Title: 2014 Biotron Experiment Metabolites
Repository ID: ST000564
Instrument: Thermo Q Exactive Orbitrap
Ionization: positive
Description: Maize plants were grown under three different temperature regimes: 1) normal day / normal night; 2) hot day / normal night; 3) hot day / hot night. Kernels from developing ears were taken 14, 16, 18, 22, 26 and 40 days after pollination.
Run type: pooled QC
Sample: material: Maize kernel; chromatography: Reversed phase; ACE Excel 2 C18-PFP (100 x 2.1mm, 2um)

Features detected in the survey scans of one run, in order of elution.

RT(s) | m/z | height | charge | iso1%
662 | 110.5224 | 5.9e5 | - | -
662 | 125.0964 | 1.3e5 | - | -
662 | 112.0398 | 4.6e4 | - | -
662 | 94.5465 | 1.7e5 | - | -
662 | 104.5325 | 9.0e4 | - | -
663 | 193.1590 | 4.8e4 | - | -
663 | 99.0145 | 6.7e4 | - | -
664 | 89.5073 | 5.8e5 | - | -
664 | 90.0088 | 4.5e4 | - | -
664 | 88.5097 | 4.5e4 | - | -
664 | 163.1119 | 2.7e5 | 1 | 11
664 | 332.2514 | 6.2e4 | - | -
664 | 112.5200 | 4.7e4 | - | -
664 | 295.2267 | 1.3e5 | - | -
665 | 73.5325 | 9.7e4 | - | -
665 | 83.0413 | 8.2e4 | - | -
665 | 122.5117 | 6.3e4 | - | -
665 | 352.2458 | 5.1e4 | - | -
665 | 226.6293 | 5.1e4 | - | -
666 | 110.5224 | 6.0e5 | - | -
667 | 110.5224 | 5.7e5 | - | -
667 | 305.2089 | 4.0e5 | 1 | 18
667 | 82.0228 | 1.9e5 | - | -
667 | 83.0431 | 5.6e4 | - | -
667 | 176.0834 | 4.6e4 | - | -
667 | 84.9601 | 4.2e4 | - | -
667 | 248.1620 | 2.0e5 | 1 | 18
667 | 226.1800 | 1.3e5 | - | -
667 | 83.0812 | 8.5e4 | - | -
667 | 247.2057 | 6.4e4 | - | -
667 | 122.5835 | 5.6e4 | - | -
667 | 89.5073 | 5.6e5 | - | -
668 | 112.5200 | 4.6e4 | - | -
668 | 90.5074 | 9.9e4 | - | -
669 | 125.0456 | 5.5e4 | - | -
669 | 184.1228 | 4.5e4 | - | -
669 | 132.0355 | 6.7e4 | - | -
669 | 102.0233 | 1.5e5 | - | -
669 | 99.0145 | 6.2e4 | - | -
669 | 122.5115 | 5.4e4 | - | -
670 | 163.0756 | 5.2e4 | - | -
670 | 341.1569 | 4.5e4 | - | -
670 | 110.5223 | 5.2e5 | - | -
670 | 261.1095 | 4.3e5 | 1 | 18
670 | 102.0078 | 1.5e5 | - | -
670 | 111.0668 | 8.0e4 | - | -
671 | 332.2513 | 1.0e5 | - | -
671 | 239.1278 | 8.2e4 | - | -
671 | 143.0607 | 7.0e4 | - | -
671 | 110.5223 | 5.3e5 | - | -
671 | 353.2303 | 2.4e5 | 1 | 20
671 | 308.2200 | 4.3e4 | - | -
671 | 427.2672 | 2.3e5 | - | -
671 | 226.1276 | 2.1e5 | 2 | 32
671 | 70.0132 | 1.2e5 | - | -
671 | 102.0558 | 8.5e4 | - | -
671 | 112.5202 | 5.8e4 | - | -
671 | 123.0550 | 4.8e4 | - | -
671 | 307.1884 | 4.5e4 | - | -
672 | 331.2484 | 5.1e5 | - | -
672 | 327.1412 | 1.4e5 | - | -
672 | 83.0813 | 8.8e4 | - | -
672 | 313.2372 | 8.4e4 | 1 | 23
672 | 122.5836 | 5.6e4 | - | -
672 | 99.0144 | 5.4e4 | - | -
672 | 110.5224 | 5.5e5 | - | -
672 | 102.0618 | 1.5e5 | - | -
672 | 211.1331 | 7.6e4 | - | -
672 | 405.2845 | 7.0e4 | - | -
673 | 89.5073 | 5.4e5 | - | -
673 | 83.0528 | 8.0e4 | - | -
673 | 205.6146 | 6.8e4 | - | -
673 | 428.2700 | 5.6e4 | - | -
673 | 82.0198 | 4.6e4 | - | -
673 | 385.1833 | 4.4e4 | - | -
673 | 243.1594 | 7.3e4 | - | -
673 | 265.1410 | 4.7e4 | - | -
673 | 167.0962 | 1.2e5 | - | -
673 | 213.1849 | 1.1e5 | - | -
673 | 104.5325 | 7.6e4 | - | -
674 | 235.1667 | 9.7e4 | - | -
674 | 199.1695 | 7.3e4 | - | -
674 | 89.5072 | 4.9e5 | - | -
674 | 177.1639 | 4.5e5 | 1 | 15
674 | 102.0070 | 1.6e5 | - | -
674 | 158.0911 | 6.4e4 | - | -
674 | 192.1387 | 1.3e5 | - | -
674 | 122.5118 | 5.8e4 | - | -
674 | 335.2383 | 4.3e4 | - | -
675 | 102.0458 | 1.2e5 | - | -
675 | 294.2428 | 7.1e4 | - | -
675 | 122.5625 | 4.4e4 | - | -
675 | 182.0941 | 6.5e4 | - | -
675 | 334.2349 | 1.9e5 | - | -
675 | 311.2214 | 6.9e4 | - | -
676 | 102.0080 | 1.2e5 | - | -
676 | 157.1224 | 6.1e4 | - | -
676 | 225.1198 | 5.7e4 | - | -
676 | 285.2059 | 5.5e4 | - | -
676 | 112.5201 | 4.3e4 | - | -
676 | 89.5073 | 5.2e5 | - | -
676 | 99.0144 | 5.3e4 | - | -
677 | 110.5224 | 5.3e5 | - | -
677 | 122.5329 | 5.7e4 | - | -
677 | 122.5835 | 5.5e4 | - | -
677 | 122.5128 | 4.3e4 | - | -
678 | 111.0669 | 8.5e4 | - | -
678 | 132.0356 | 7.0e4 | - | -
678 | 211.1696 | 4.5e4 | - | -
678 | 351.2146 | 4.2e4 | - | -
678 | 90.5074 | 1.0e5 | - | -
678 | 413.0776 | 7.6e4 | - | -
678 | 193.1590 | 4.9e4 | - | -
679 | 89.5072 | 5.5e5 | - | -
679 | 110.5224 | 5.3e5 | - | -
682 | 104.5326 | 7.7e4 | - | -
682 | 80.9488 | 4.3e4 | - | -
683 | 203.1797 | 4.2e4 | - | -
683 | 89.5073 | 4.6e5 | - | -
684 | 83.0408 | 8.6e4 | - | -
684 | 321.2041 | 8.5e4 | - | -
684 | 197.1541 | 4.9e4 | - | -
685 | 110.5224 | 5.4e5 | - | -
685 | 215.1643 | 1.1e5 | - | -
685 | 122.5111 | 5.8e4 | - | -
685 | 99.0146 | 6.8e4 | - | -
685 | 201.1126 | 4.4e4 | - | -
686 | 122.5625 | 6.2e4 | - | -
687 | 94.5462 | 1.7e5 | - | -
687 | 170.1181 | 4.3e4 | - | -
687 | 352.2459 | 6.7e4 | - | -
687 | 90.5074 | 8.9e4 | - | -
688 | 110.5224 | 5.0e5 | - | -
688 | 122.5440 | 4.3e4 | - | -
689 | 70.0133 | 1.3e5 | - | -
689 | 308.2202 | 5.3e4 | - | -
689 | 167.1434 | 5.3e4 | - | -
689 | 111.0557 | 9.8e4 | - | -
689 | 103.0346 | 4.4e4 | - | -
690 | 350.2306 | 5.0e4 | - | -
690 | 158.1543 | 3.3e5 | 1 | 13
690 | 251.1814 | 1.8e5 | - | -
690 | 268.1888 | 6.8e4 | - | -
690 | 94.5464 | 1.5e5 | - | -
691 | 174.6020 | 4.6e4 | - | -
691 | 186.1858 | 5.1e5 | 1 | 12
691 | 247.1785 | 1.8e5 | 1 | 14
691 | 111.0671 | 9.3e4 | - | -
691 | 123.0547 | 4.5e4 | - | -
692 | 110.5225 | 5.2e5 | - | -
692 | 225.1963 | 2.0e5 | 1 | 17
692 | 266.1521 | 7.1e4 | - | -
692 | 349.2349 | 4.7e4 | - | -
692 | 125.0458 | 4.6e4 | - | -
692 | 309.2044 | 4.3e4 | - | -
692 | 89.5074 | 4.9e5 | - | -
692 | 223.0970 | 5.8e4 | - | -
692 | 149.0236 | 5.3e4 | - | -
692 | 112.5202 | 4.6e4 | - | -
694 | 269.2116 | 1.1e5 | 1 | 19
694 | 122.5117 | 5.0e4 | - | -
694 | 122.5330 | 4.8e4 | - | -
695 | 111.0559 | 1.1e5 | - | -
695 | 83.0411 | 1.0e5 | - | -
695 | 336.2513 | 8.4e4 | - | -
695 | 183.1336 | 4.4e4 | - | -
695 | 110.5225 | 5.0e5 | - | -
695 | 347.2196 | 4.5e4 | - | -
696 | 82.0229 | 1.6e5 | - | -
696 | 94.5468 | 1.5e5 | - | -
696 | 102.0234 | 1.3e5 | - | -
696 | 102.0125 | 4.7e4 | - | -
696 | 301.0757 | 1.7e5 | 1 | 21
696 | 102.0614 | 1.2e5 | - | -
696 | 337.1467 | 6.1e4 | - | -
696 | 342.1023 | 5.5e4 | - | -
696 | 122.5830 | 4.7e4 | - | -
697 | 279.0943 | 5.2e5 | 1 | 20
697 | 226.9516 | 2.4e5 | - | -
697 | 112.5204 | 4.8e4 | - | -
697 | 99.0146 | 4.4e4 | - | -
698 | 177.1643 | 1.1e5 | - | -
698 | 102.0626 | 1.1e5 | - | -
698 | 183.0917 | 5.9e4 | - | -
698 | 89.5074 | 4.4e5 | - | -
698 | 245.1753 | 5.1e4 | - | -
698 | 203.6050 | 4.4e4 | - | -
699 | 167.0785 | 4.6e4 | - | -
699 | 343.2965 | 1.7e5 | 1 | 21
699 | 195.1385 | 7.0e4 | - | -
699 | 213.1496 | 5.2e4 | - | -
699 | 376.2028 | 4.9e4 | - | -
700 | 365.2779 | 8.6e4 | 1 | 24
700 | 151.0759 | 4.6e4 | - | -
701 | 83.0821 | 5.6e4 | - | -
701 | 81.5186 | 2.0e5 | - | -
701 | 83.0410 | 8.8e4 | - | -
701 | 122.5329 | 4.3e4 | - | -
701 | 338.2675 | 2.0e5 | 1 | 22
701 | 316.2850 | 1.1e5 | - | -
